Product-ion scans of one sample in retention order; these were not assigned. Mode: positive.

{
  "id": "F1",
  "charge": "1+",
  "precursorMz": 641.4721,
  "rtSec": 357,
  "mass_to_charge": [325.2099,343.2221,359.2156,361.2321,362.2356,363.2379,641.4722],
  "i": [46,10,32,999,226,22,227]
}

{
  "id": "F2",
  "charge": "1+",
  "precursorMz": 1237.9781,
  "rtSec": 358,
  "mass_to_charge": [86.0966,146.9821,325.2173,339.2502,340.2584,341.0220,359.2214,361.1910,361.2320,362.2354,619.4890,620.5027,641.4719,642.4749,928.6740],
  "i": [11,62,40,59,13,12,15,55,999,156,84,33,374,163,11]
}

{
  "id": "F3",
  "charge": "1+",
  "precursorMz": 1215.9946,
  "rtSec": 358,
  "mass_to_charge": [86.0971,120.8920,146.9828,148.8448,184.0753,234.2528,339.2501,340.2583,361.2374,619.4894,620.4943,621.5099,843.0569,898.7490],
  "i": [117,25,91,25,50,27,760,157,110,999,296,35,34,32]
}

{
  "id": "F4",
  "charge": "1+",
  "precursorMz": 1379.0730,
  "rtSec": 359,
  "mass_to_charge": [57.0709,67.0552,69.0709,71.0739,71.0866,81.0710,83.0866,85.1022,86.0975,87.1008,95.0867,97.1025,109.1028,123.1184,146.9841,147.9871,164.9944,184.0766,467.2650,577.5186,578.5338,599.5002,600.5019,723.4902,724.4956,782.5672,783.5700],
  "i": [39,18,32,23,34,39,36,20,357,18,57,25,29,15,999,19,13,37,14,54,20,137,44,75,32,148,80]
}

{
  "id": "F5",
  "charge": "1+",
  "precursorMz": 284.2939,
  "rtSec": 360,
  "mass_to_charge": [55.0546,56.0502,57.0703,60.0816,67.0550,69.0701,70.0653,80.9484,81.0702,83.0856,84.0808,85.1020,95.0854,97.1011,98.0973,103.0761,109.1018,111.1178,116.9732,233.9039,261.8934,266.2833,267.2886],
  "i": [549,120,674,106,129,880,999,68,183,704,988,239,187,501,175,92,74,100,101,156,157,325,70]
}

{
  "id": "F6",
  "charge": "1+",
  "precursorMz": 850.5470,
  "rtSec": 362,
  "mass_to_charge": [55.0549,57.0706,67.0549,69.0706,71.0863,81.0706,83.0861,85.1016,86.0964,95.0862,97.1015,125.0013,146.9817,158.9234,184.0733,185.0788,232.9606,250.2546,251.2581,253.9098,345.1041,451.7736,535.0768,577.5287,599.5128,600.5175,681.1024,782.5851],
  "i": [18,23,19,33,23,24,18,24,413,24,17,24,733,17,999,32,15,50,19,15,14,19,17,31,74,21,16,73]
}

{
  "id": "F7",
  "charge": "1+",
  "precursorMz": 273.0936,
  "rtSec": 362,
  "mass_to_charge": [150.1042,273.0938],
  "i": [66,999]
}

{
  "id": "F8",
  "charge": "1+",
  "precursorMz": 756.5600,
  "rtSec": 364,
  "mass_to_charge": [57.0707,86.0964,109.1020,125.0014,146.9818,184.0508,184.0734,573.4836,574.4959,756.5551],
  "i": [25,141,11,33,243,36,999,41,13,46]
}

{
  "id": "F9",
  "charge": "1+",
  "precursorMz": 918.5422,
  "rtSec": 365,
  "mass_to_charge": [58.0244,60.9971,67.0550,86.0965,95.0864,97.1024,109.1026,146.9818,184.0759,371.0995,599.5096,723.5038,782.5756,783.5756],
  "i": [25,24,47,393,30,31,26,999,48,34,65,51,102,34]
}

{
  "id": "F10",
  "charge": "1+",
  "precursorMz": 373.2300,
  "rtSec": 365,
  "mass_to_charge": [52.0188,90.9766,100.0564,150.9176,203.1780,263.8737,290.8576,327.2266,328.2344],
  "i": [43,999,54,55,65,59,55,737,286]
}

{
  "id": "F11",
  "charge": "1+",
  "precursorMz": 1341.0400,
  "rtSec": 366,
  "mass_to_charge": [57.0706,60.0554,71.0862,81.0706,86.0965,95.0858,109.1018,146.9818,184.0758,599.5123,782.5817,783.5801,1003.8177,1237.9980],
  "i": [27,23,29,40,409,42,28,999,136,154,48,112,33,37]
}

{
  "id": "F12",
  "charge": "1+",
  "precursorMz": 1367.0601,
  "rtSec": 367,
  "mass_to_charge": [57.0706,66.0381,71.0860,73.0472,81.0708,86.0964,146.9819,171.0119,172.1785,184.0736,348.6905,366.1465,389.7623,542.7124,625.5204,626.5243,839.2027,1048.4124,1334.0050],
  "i": [38,32,35,26,37,433,999,37,32,239,33,36,42,34,55,43,43,37,43]
}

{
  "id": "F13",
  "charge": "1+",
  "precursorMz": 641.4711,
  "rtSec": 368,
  "mass_to_charge": [57.0706,97.1015,111.9749,169.2047,325.2150,332.9037,343.2256,361.1910,361.2322,362.2358,447.3388,641.4738],
  "i": [14,10,11,10,20,12,18,50,999,206,11,158]
}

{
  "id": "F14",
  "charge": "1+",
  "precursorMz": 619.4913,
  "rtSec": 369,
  "mass_to_charge": [65.9612,73.0290,89.0602,127.8393,179.0488,224.1730,321.2424,339.2501,340.2538,341.2113,341.2623,343.2283,352.4261,539.5554,581.6959,619.4904],
  "i": [13,29,19,12,12,13,13,999,239,79,13,84,14,13,14,527]
}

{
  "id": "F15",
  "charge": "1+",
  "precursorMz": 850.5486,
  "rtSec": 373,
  "mass_to_charge": [54.9782,57.0706,67.0549,69.0705,71.0735,81.0704,82.9225,85.1017,86.0965,95.0861,97.1018,103.9517,109.1022,125.0018,146.9819,147.9866,184.0735,185.0786,516.5345,561.0409,586.6002,599.5134,600.5140,650.8724,723.5040,724.5024,782.5793,783.5826],
  "i": [18,23,22,37,23,29,20,31,396,39,21,18,27,41,999,27,681,23,21,25,20,103,36,22,35,27,94,35]
}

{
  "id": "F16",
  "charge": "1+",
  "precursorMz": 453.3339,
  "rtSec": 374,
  "mass_to_charge": [57.0706,63.9054,71.0862,72.0891,89.0604,101.8729,120.8849,187.0367,188.0430,381.7145],
  "i": [40,15,38,15,23,16,17,999,91,20]
}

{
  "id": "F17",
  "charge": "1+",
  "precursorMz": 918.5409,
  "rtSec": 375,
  "mass_to_charge": [57.0705,71.0735,81.0704,83.0862,86.0965,95.0861,136.8816,137.8342,146.9817,180.8813,199.1318,577.5266,599.5118,723.5059,782.5767],
  "i": [38,28,36,46,325,29,22,24,999,29,26,45,141,62,60]
}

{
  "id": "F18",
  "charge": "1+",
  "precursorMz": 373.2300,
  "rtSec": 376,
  "mass_to_charge": [78.0021,81.0538,90.9766,118.0458,327.2263,328.2360],
  "i": [31,34,999,32,916,222]
}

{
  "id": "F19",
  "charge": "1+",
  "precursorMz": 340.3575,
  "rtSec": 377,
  "mass_to_charge": [75.9277,91.0270,104.0312,181.8326,236.1179,301.0769,340.3625],
  "i": [50,48,45,44,50,97,999]
}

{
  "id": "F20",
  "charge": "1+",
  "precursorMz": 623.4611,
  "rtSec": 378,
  "mass_to_charge": [62.9823,142.9064,240.1638,322.6844,325.2137,343.2214,344.2315,623.4596],
  "i": [31,31,37,38,82,999,258,285]
}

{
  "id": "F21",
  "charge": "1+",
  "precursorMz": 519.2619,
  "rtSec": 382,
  "mass_to_charge": [57.0707,104.1080,153.8108,184.0744,236.0774,251.0465,252.0529,307.1085,308.1172,315.1905,363.1715,364.1752,419.2361,420.2460,475.3016,476.3088,490.3915,519.2617],
  "i": [24,19,5,9,6,85,10,97,27,6,131,51,55,27,9,9,6,999]
}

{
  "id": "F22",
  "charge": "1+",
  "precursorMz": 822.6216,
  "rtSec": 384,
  "mass_to_charge": [57.0852,77.9803,86.0965,125.0008,138.9462,146.9820,162.9571,184.0734,185.0789,519.2740,699.6025,704.2640],
  "i": [15,17,236,32,17,252,32,999,29,28,24,24]
}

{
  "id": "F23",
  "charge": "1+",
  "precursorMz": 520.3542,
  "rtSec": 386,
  "mass_to_charge": [76.9589,78.9084,104.1078,248.0305,251.0494,291.8875,307.1115,309.1208,363.1780,364.1841],
  "i": [236,197,259,221,412,236,433,246,537,999]
}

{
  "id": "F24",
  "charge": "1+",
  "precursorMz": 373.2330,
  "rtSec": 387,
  "mass_to_charge": [90.9766,184.9454,203.9049,262.7594,272.0172,327.2265,328.2303],
  "i": [999,30,29,32,26,812,188]
}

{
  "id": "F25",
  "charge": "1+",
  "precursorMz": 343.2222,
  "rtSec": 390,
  "mass_to_charge": [57.9737,77.0957,90.9772,299.1998,343.2226],
  "i": [52,51,114,141,999]
}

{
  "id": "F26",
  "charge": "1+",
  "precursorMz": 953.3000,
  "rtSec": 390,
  "mass_to_charge": [91.0582,146.9830,181.0712,184.0753,223.0662,225.0451,237.0790,238.0565,238.0796,239.0804,311.0966],
  "i": [23,20,45,30,23,18,999,11,249,101,46]
}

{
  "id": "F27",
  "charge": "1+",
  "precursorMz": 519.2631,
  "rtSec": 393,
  "mass_to_charge": [157.1746,167.0580,178.8508,262.2560,263.2591,315.1947,519.2601],
  "i": [53,45,46,228,79,107,999]
}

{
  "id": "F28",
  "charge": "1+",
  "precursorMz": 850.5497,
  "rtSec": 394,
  "mass_to_charge": [55.0549,57.0705,67.0549,71.0861,81.0706,83.0862,85.1023,86.0964,87.1006,95.0865,109.1019,125.0005,129.9262,146.9818,153.1148,184.0735,185.0785,282.9517,577.5241,599.5113,600.5139,723.5043,782.5793,783.5825],
  "i": [20,31,24,39,25,37,19,411,20,78,24,22,16,999,18,489,31,23,28,82,32,34,45,69]
}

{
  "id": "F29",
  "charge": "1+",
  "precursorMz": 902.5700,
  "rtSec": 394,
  "mass_to_charge": [50.0287,86.0964,146.9818,184.0759,284.9425,431.1700,526.4391,537.0685,638.4818],
  "i": [49,629,999,364,75,71,68,68,67]
}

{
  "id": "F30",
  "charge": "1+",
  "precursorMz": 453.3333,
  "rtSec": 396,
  "mass_to_charge": [82.1057,90.9772,110.1479,111.0697,187.0365,188.0430,302.6723,302.9973],
  "i": [45,62,36,38,999,59,44,39]
}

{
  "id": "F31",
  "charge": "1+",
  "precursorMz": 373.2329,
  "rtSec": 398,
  "mass_to_charge": [59.0498,90.9765,103.0761,327.2263,328.2289],
  "i": [23,999,28,812,230]
}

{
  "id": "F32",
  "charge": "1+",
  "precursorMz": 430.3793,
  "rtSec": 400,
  "mass_to_charge": [57.0703,69.0701,71.0857,81.0699,83.0856,85.1012,90.9765,95.0854,109.1013,136.0885,137.0962,149.0960,158.9640,163.1116,164.0831,165.0909,166.0943,175.1117,177.0909,187.1113,191.1065,192.1105,205.1223,206.1257,219.1377,226.9510,430.3799],
  "i": [42,12,33,15,12,24,51,16,16,30,15,39,33,68,353,999,144,21,37,12,39,11,126,22,26,21,535]
}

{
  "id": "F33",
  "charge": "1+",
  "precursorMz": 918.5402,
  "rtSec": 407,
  "mass_to_charge": [55.0549,57.0707,66.0676,71.0861,81.0704,83.0861,85.1015,86.0964,95.0862,104.1086,121.1028,146.9817,147.9866,164.9223,193.2148,232.9097,269.8985,372.4086,432.7961,519.4315,577.5261,599.5092,723.5054,782.5845,783.5845,793.7841],
  "i": [17,32,17,20,42,36,21,386,36,21,23,999,31,33,24,64,22,25,25,27,28,45,36,116,43,25]
}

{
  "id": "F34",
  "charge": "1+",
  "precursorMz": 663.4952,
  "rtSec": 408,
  "mass_to_charge": [74.8812,134.9365,253.8352,292.1979,341.2693,494.5164,654.3359,663.4949],
  "i": [5,7,8,7,7,7,8,999]
}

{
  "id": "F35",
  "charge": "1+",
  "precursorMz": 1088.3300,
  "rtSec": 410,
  "mass_to_charge": [73.0477,91.0572,146.9835,149.0468,167.0554,223.0657,225.0429,237.0788,238.0837,239.0774,239.0982,268.9810,285.0087,286.0139,287.0101,299.0600,300.0663,301.0638,303.0254,355.0703,356.0706,357.0677,359.0279,360.0289,361.0340,371.1054,373.0864,429.0964],
  "i": [280,999,124,98,294,55,198,614,131,55,111,48,340,117,79,447,171,108,53,416,257,203,325,164,121,49,52,98]
}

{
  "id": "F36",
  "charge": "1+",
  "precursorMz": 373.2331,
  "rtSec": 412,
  "mass_to_charge": [60.0320,67.9009,90.9765,239.1134,327.2262,328.2356,329.2406,373.2354],
  "i": [23,25,999,30,987,238,33,241]
}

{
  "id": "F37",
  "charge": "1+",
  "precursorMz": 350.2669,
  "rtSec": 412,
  "mass_to_charge": [164.0713,283.0926,304.2594,305.2686,311.1281,350.2666],
  "i": [49,88,868,115,191,999]
}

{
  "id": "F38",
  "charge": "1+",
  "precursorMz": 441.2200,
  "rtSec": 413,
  "mass_to_charge": [59.0611,81.9174,90.9766,91.9292,158.9655,327.2258,328.2336,335.2615,373.2325,374.2398],
  "i": [57,51,999,53,63,824,93,55,803,187]
}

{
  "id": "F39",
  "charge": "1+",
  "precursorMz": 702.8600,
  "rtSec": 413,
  "mass_to_charge": [55.9226,90.9765,117.9791,139.9018,149.1382,158.9637,184.0750,226.9514,294.9421,362.9319,377.3870,452.5216,458.9095,515.2119],
  "i": [41,669,46,45,50,685,95,999,52,72,53,52,53,52]
}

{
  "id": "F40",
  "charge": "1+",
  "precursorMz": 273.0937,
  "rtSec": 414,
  "mass_to_charge": [97.9226,118.9722,150.1047,233.0787,273.0938],
  "i": [8,9,55,10,999]
}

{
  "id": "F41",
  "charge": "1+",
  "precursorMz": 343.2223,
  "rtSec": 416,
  "mass_to_charge": [66.9927,70.9016,90.9769,299.1995,343.2217],
  "i": [47,44,105,85,999]
}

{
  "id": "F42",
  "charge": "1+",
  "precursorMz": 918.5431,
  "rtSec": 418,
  "mass_to_charge": [57.0707,60.8859,75.9210,81.0701,86.0964,97.1016,109.1015,110.9629,142.8487,146.9817,224.0784,244.1993,354.9410,578.5287,599.5098,723.5093,756.8987,782.5835,783.5868,846.8834],
  "i": [23,20,22,27,314,29,28,23,26,999,26,25,33,31,140,46,27,148,37,26]
}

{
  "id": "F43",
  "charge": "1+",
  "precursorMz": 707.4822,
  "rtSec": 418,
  "mass_to_charge": [73.0291,90.9770,98.1350,117.9830,178.0689,184.0733,309.8238,364.8326,386.4001,639.4947,640.5005],
  "i": [254,234,64,62,67,569,67,73,77,999,641]
}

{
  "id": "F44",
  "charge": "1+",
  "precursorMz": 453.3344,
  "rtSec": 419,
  "mass_to_charge": [84.9275,90.9773,93.1130,145.9475,181.9503,186.9479,187.0365,247.7370,300.7190,320.7732,367.2283,413.2721,453.3391],
  "i": [51,101,56,64,90,59,999,94,64,68,68,123,105]
}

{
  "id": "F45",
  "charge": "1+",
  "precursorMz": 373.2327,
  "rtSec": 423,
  "mass_to_charge": [56.9380,87.0733,90.9765,158.9655,207.0366,312.2806,327.1908,327.2259,328.2362,361.7620,366.1098,373.2353],
  "i": [24,28,997,43,34,27,80,999,194,30,33,224]
}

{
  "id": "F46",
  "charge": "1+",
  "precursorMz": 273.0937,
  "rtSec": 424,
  "mass_to_charge": [51.0746,79.9072,83.9620,90.9772,150.1041,203.1461,210.9729,262.1121,273.0938],
  "i": [5,7,7,7,36,11,8,8,999]
}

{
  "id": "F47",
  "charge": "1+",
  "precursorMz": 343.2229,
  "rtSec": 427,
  "mass_to_charge": [89.0597,90.9772,94.9594,285.3103,299.1999,343.2216],
  "i": [42,90,48,53,188,999]
}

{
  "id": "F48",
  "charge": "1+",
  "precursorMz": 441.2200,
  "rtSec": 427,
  "mass_to_charge": [57.0706,59.0612,63.9287,90.9766,121.0663,134.9218,158.9659,327.2262,328.2350,373.2318,374.2414],
  "i": [46,101,41,999,49,49,108,894,198,644,206]
}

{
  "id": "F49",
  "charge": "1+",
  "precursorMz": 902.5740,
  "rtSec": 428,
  "mass_to_charge": [54.9858,77.0425,86.0964,90.9779,121.0400,128.1453,146.9816,161.8481,184.0764,634.1693,654.9528],
  "i": [55,52,478,80,60,57,999,60,316,69,67]
}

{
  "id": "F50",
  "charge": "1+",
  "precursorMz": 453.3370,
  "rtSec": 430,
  "mass_to_charge": [57.0704,90.9771,140.0412,181.9511,187.0367,188.0420,372.0131,413.2707,453.3405],
  "i": [68,144,80,92,999,95,70,131,121]
}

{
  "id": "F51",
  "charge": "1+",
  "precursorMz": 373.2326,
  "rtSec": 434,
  "mass_to_charge": [59.0500,90.9766,158.9651,327.2264,328.2361,373.2357],
  "i": [39,999,47,799,171,255]
}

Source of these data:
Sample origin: Homo sapiens
MS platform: Q Exactive
Preparation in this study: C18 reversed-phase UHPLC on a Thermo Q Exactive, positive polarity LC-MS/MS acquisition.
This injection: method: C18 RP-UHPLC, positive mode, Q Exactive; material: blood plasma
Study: ONR HumanStudy
Tags: Sleep
Repository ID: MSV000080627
